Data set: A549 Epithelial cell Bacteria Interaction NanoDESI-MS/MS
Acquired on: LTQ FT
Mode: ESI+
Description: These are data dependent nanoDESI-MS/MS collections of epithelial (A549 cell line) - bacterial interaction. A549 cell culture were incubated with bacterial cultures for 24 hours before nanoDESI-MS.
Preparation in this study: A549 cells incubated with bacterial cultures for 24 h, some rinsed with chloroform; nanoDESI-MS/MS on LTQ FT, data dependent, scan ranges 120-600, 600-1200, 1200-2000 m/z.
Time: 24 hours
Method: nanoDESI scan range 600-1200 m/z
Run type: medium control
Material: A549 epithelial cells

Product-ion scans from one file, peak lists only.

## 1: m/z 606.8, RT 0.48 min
(370.7, 4)  (372.6, 13)  (374.7, 8)  (486.7, 6)  (487.7, 10)  (488.5, 59)  (489.7, 29)  (490.5, 100)  (491.6, 16)  (546.1, 8)  (546.7, 5)  (547.7, 13)  (548.5, 23)  (549.7, 9)  (551.1, 11)  (569.7, 11)  (570.6, 12)  (571.7, 7)

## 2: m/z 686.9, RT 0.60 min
(450.7, 3)  (451.8, 5)  (452.9, 7)  (453.8, 6)  (454.7, 7)  (560.5, 5)  (566.6, 17)  (567.7, 28)  (568.6, 70)  (569.7, 60)  (570.5, 100)  (571.7, 34)  (618.5, 9)  (625.7, 9)  (626.5, 23)  (627.6, 28)  (628.6, 39)  (629.6, 20)  (647.7, 6)  (648.6, 17)  (649.6, 24)  (650.5, 57)  (651.7, 8)  (667.7, 6)  (668.6, 4)

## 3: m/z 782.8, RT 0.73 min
(546.4, 3)  (548.5, 9)  (550.6, 6)  (662.3, 7)  (663.5, 5)  (664.3, 61)  (665.5, 13)  (666.3, 100)  (667.5, 10)  (668.5, 10)  (722.2, 13)  (723.4, 6)  (724.3, 38)  (725.4, 4)  (726.4, 4)  (745.5, 5)  (746.5, 6)

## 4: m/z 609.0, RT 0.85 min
(256.7, 4)  (372.7, 9)  (374.6, 14)  (376.7, 5)  (488.5, 16)  (489.8, 17)  (490.5, 90)  (491.7, 40)  (492.5, 100)  (493.7, 20)  (540.5, 4)  (547.7, 4)  (548.5, 16)  (549.7, 17)  (550.6, 36)  (551.9, 23)  (569.8, 4)  (570.8, 5)  (571.7, 14)  (572.7, 16)  (573.7, 8)

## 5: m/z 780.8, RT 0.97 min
(546.4, 8)  (548.4, 9)  (660.4, 4)  (661.6, 5)  (662.4, 41)  (663.5, 12)  (664.3, 100)  (665.5, 9)  (666.4, 17)  (720.2, 7)  (722.2, 38)  (723.5, 4)  (724.4, 7)  (743.5, 3)  (744.5, 6)

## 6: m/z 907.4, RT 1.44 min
(485.2, 4)  (515.1, 100)  (516.1, 23)  (780.3, 3)  (788.4, 17)  (789.5, 8)  (790.4, 33)  (791.5, 9)  (792.4, 15)  (846.3, 5)  (847.4, 4)  (848.3, 15)  (849.4, 8)  (850.4, 8)  (868.5, 4)  (869.5, 4)  (870.4, 10)  (871.5, 6)  (872.5, 3)  (888.6, 7)  (889.5, 3)

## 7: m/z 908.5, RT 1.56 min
(485.2, 4)  (515.1, 100)  (516.1, 30)  (517.2, 5)  (782.4, 4)  (789.3, 8)  (790.4, 14)  (791.5, 14)  (792.4, 20)  (793.5, 5)  (848.4, 6)  (849.4, 10)  (850.4, 13)  (851.5, 4)  (870.5, 4)  (871.4, 7)  (872.4, 10)  (888.9, 4)  (889.6, 4)  (890.3, 4)

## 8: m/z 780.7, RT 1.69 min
(546.5, 8)  (548.4, 7)  (660.4, 5)  (661.5, 5)  (662.3, 45)  (663.5, 14)  (664.3, 100)  (665.5, 9)  (666.4, 4)  (720.3, 9)  (721.5, 6)  (722.3, 34)  (723.5, 4)  (743.5, 5)  (744.5, 7)

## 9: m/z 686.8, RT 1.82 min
(219.0, 4)  (450.7, 3)  (451.8, 5)  (452.8, 7)  (453.8, 5)  (454.8, 6)  (560.6, 5)  (565.7, 4)  (566.6, 13)  (567.7, 27)  (568.6, 63)  (569.7, 56)  (570.6, 100)  (571.7, 28)  (618.5, 8)  (625.7, 9)  (626.5, 19)  (627.6, 28)  (628.6, 35)  (629.7, 16)  (647.6, 7)  (648.6, 16)  (649.7, 24)  (650.5, 50)  (651.7, 11)  (668.5, 8)

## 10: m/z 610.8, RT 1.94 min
(374.7, 10)  (375.9, 5)  (376.7, 9)  (489.8, 5)  (490.6, 19)  (491.7, 32)  (492.5, 100)  (493.7, 56)  (494.6, 86)  (495.7, 18)  (542.5, 8)  (549.7, 10)  (550.6, 25)  (551.7, 34)  (552.6, 44)  (553.7, 15)  (571.7, 7)  (572.7, 6)  (573.7, 22)  (574.7, 18)  (575.7, 7)  (591.6, 3)  (592.5, 5)

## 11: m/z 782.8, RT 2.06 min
(546.6, 3)  (548.4, 10)  (550.5, 7)  (662.5, 6)  (664.3, 66)  (665.5, 14)  (666.3, 100)  (667.5, 10)  (668.3, 10)  (714.4, 3)  (722.3, 11)  (723.4, 5)  (724.3, 37)  (725.5, 5)  (726.4, 4)  (745.5, 5)  (746.5, 7)

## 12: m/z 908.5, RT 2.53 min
(485.1, 4)  (515.1, 100)  (516.1, 29)  (517.2, 5)  (782.3, 6)  (788.5, 4)  (789.5, 7)  (790.4, 15)  (791.4, 13)  (792.4, 21)  (793.5, 6)  (848.4, 5)  (849.4, 9)  (850.4, 12)  (851.5, 4)  (870.5, 4)  (871.4, 7)  (872.4, 9)  (888.9, 4)  (889.7, 5)  (890.5, 3)
